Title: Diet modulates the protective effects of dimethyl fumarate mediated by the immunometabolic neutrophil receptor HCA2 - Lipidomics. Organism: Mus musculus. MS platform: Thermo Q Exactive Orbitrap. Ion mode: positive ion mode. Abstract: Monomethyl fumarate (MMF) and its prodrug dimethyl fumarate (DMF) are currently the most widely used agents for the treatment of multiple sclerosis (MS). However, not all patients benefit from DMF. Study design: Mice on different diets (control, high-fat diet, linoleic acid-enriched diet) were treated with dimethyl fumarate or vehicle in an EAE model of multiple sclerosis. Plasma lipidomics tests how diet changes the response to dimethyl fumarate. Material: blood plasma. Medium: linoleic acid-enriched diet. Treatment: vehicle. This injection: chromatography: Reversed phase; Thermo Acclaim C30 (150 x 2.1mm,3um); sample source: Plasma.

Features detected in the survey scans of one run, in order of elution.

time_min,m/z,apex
7.75,1608.094,1.5e6
7.75,445.367,1.2e6
7.75,547.471,1.1e6
7.75,1193.315,7.1e5
7.75,762.565,7.1e5
7.75,945.656,6.0e5
7.75,840.551,5.5e5
7.75,1180.811,4.9e5
7.80,802.535,1.8e7
7.80,764.558,6.7e6
7.80,818.568,3.0e6
7.80,662.510,1.4e6
7.80,818.507,7.5e5
7.86,859.531,1.4e7
7.86,881.513,1.3e7
7.86,903.496,4.8e6
7.86,774.564,4.5e6
7.86,1718.057,3.8e6
7.86,958.666,3.6e6
7.86,1639.070,3.0e6
7.86,1735.087,2.7e6
7.86,1615.072,2.7e6
7.86,741.552,2.5e6
7.86,1720.061,2.0e6
7.86,1742.044,1.8e6
7.86,1637.055,1.8e6
7.86,1737.092,1.6e6
7.86,971.484,1.4e6
7.86,1784.002,1.2e6
7.86,1659.040,1.1e6
7.86,1786.006,7.3e5
7.86,1765.030,4.5e5
7.91,1538.113,1.1e7
7.91,1562.113,1.0e7
7.91,1641.089,7.2e6
7.91,750.564,5.0e6
7.91,1663.070,4.9e6
7.91,936.653,3.1e6
7.91,1685.056,2.6e6
7.91,1087.684,2.5e6
